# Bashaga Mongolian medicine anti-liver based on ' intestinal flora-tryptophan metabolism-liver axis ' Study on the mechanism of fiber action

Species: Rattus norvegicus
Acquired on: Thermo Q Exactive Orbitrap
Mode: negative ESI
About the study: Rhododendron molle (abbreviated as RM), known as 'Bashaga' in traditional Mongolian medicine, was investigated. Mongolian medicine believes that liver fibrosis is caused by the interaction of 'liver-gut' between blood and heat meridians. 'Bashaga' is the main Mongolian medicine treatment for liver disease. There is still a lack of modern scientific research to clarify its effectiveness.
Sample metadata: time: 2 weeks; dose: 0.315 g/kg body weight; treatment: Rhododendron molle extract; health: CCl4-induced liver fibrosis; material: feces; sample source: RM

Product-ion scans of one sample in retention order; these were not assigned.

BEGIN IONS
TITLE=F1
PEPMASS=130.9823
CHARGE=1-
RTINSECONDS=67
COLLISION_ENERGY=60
74.992 100
61.987 58
102.987 8
75.993 8
58.997 5
90.046 4
END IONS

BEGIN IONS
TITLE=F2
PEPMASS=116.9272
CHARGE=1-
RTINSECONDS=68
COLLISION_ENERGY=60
99.924 100
116.927 13
100.924 11
END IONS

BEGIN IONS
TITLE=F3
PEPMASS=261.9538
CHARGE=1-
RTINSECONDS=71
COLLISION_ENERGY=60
61.987 100
92.958 6
120.953 5
102.987 4
END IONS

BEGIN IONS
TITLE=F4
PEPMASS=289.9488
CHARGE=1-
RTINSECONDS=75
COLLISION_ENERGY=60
61.987 100
102.987 5
118.965 3
END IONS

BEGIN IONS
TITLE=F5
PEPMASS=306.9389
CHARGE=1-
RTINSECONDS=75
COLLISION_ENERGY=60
61.987 100
104.985 4
102.987 4
87.924 3
END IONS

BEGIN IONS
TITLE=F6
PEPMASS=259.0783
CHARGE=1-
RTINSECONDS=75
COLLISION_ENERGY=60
61.987 100
87.924 97
58.957 79
83.993 39
129.999 34
102.948 24
END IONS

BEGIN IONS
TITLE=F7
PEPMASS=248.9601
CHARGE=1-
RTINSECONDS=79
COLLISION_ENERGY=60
180.069 100
115.846 97
92.919 90
144.172 87
71.054 87
END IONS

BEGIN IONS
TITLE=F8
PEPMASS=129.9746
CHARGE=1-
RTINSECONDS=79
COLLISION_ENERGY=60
61.987 100
74.992 5
END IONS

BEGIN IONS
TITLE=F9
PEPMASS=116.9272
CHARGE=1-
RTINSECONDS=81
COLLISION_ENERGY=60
99.924 100
116.927 15
100.924 10
END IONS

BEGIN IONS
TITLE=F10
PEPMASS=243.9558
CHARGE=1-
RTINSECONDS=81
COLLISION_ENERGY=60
61.987 100
102.987 16
118.965 8
211.118 4
END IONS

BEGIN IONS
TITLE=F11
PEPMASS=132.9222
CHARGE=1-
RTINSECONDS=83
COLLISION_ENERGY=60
88.039 100
122.900 54
113.485 51
84.190 47
100.738 44
66.601 43
66.857 42
51.594 41
56.518 38
END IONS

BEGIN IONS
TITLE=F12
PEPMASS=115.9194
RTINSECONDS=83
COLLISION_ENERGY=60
99.924 100
97.930 2
END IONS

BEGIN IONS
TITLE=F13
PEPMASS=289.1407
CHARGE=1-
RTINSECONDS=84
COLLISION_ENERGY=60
61.987 100
138.804 51
81.424 50
77.157 49
50.418 47
59.198 46
52.118 43
END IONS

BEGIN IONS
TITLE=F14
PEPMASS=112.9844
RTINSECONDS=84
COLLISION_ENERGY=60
83.620 100
61.999 94
106.701 92
88.748 91
88.734 88
53.424 84
63.659 82
END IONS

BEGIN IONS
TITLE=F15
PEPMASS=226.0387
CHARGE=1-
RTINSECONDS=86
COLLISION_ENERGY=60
80.964 100
79.956 16
END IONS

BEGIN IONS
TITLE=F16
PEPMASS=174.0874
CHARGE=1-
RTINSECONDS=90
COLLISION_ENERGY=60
131.081 100
99.924 7
92.344 7
83.060 4
54.094 3
51.110 3
61.670 3
END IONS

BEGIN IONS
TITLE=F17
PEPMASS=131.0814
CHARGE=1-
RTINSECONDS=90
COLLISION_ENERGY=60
88.039 100
105.903 85
131.081 70
96.004 64
98.021 58
55.893 57
END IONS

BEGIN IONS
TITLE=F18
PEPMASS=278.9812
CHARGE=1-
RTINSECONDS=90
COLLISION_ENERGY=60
265.448 100
80.963 88
67.102 85
59.765 84
221.219 82
71.635 82
92.456 81
58.915 75
71.640 71
END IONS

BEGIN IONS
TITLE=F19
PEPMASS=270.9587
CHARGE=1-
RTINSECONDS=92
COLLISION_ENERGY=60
79.956 100
80.964 44
102.091 11
239.104 10
194.939 10
END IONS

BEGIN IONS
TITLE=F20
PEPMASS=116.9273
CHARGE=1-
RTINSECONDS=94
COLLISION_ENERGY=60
99.924 100
116.927 16
100.924 10
END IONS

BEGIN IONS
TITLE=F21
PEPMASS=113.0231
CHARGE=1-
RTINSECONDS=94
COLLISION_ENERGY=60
92.344 100
97.419 67
104.871 63
77.709 63
78.461 61
67.202 60
104.626 58
80.498 58
53.702 50
52.475 49
END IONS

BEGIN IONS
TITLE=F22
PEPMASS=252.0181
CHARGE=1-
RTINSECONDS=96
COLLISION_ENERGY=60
80.964 100
79.956 16
145.140 11
85.962 11
END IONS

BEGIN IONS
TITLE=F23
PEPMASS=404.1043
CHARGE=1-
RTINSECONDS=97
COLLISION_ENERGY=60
61.987 100
283.781 4
169.827 4
335.360 4
178.804 4
55.077 3
END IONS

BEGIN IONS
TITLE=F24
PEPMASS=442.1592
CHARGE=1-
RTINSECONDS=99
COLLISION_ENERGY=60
78.958 100
96.968 13
87.924 3
342.210 3
89.072 3
END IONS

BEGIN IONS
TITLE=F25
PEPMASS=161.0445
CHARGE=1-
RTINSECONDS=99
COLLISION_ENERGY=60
61.987 100
118.028 18
88.028 10
149.910 9
64.907 8
END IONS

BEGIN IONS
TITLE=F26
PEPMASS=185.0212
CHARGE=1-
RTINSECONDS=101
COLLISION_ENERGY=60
78.958 100
110.984 5
END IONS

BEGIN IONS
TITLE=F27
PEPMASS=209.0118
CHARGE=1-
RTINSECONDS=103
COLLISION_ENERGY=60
80.964 100
79.956 55
61.987 45
60.059 4
END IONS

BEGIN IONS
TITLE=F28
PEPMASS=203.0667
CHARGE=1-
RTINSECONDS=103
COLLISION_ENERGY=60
79.956 100
143.012 43
111.143 42
54.081 39
59.058 37
END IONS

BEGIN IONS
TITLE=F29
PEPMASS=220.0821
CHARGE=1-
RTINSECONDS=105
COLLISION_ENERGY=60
80.964 100
79.956 48
59.012 18
98.120 8
END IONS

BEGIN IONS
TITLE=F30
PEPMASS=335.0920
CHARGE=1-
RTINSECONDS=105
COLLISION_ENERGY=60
80.964 100
79.956 53
92.344 21
285.493 17
202.310 15
79.968 12
59.488 12
57.179 11
51.266 11
END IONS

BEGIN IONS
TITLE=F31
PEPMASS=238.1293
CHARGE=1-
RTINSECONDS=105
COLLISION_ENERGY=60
79.956 100
80.964 77
125.952 12
108.044 11
58.002 11
132.064 10
END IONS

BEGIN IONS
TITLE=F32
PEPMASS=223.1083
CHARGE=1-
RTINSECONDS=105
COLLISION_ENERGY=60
94.028 100
79.956 20
80.963 19
61.987 11
66.033 7
102.931 4
END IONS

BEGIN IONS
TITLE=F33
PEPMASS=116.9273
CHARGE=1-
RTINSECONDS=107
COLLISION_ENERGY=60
99.924 100
116.927 15
100.924 9
END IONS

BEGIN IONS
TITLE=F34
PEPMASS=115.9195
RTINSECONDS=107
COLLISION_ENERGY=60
99.924 100
END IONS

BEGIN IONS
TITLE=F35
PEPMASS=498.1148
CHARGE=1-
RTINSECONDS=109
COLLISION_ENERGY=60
406.692 100
65.013 91
392.902 88
79.956 81
68.910 79
57.041 74
54.978 72
75.064 70
END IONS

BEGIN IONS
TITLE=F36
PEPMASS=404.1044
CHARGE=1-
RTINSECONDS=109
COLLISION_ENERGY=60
61.987 100
76.778 7
198.378 6
138.333 6
281.849 6
66.441 5
199.408 5
72.167 5
137.082 5
50.596 4
50.717 4
END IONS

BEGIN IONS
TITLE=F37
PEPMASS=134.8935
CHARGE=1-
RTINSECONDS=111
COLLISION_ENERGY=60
115.488 100
86.087 97
101.487 95
75.382 94
71.418 86
END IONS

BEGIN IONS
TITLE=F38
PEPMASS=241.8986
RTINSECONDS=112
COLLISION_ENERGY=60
103.919 100
61.987 20
END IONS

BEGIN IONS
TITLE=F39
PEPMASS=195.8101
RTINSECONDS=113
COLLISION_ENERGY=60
103.919 100
61.987 19
END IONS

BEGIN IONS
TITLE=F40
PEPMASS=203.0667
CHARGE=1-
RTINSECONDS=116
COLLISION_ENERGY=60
99.924 100
79.956 71
103.919 66
163.087 57
78.013 49
77.976 48
END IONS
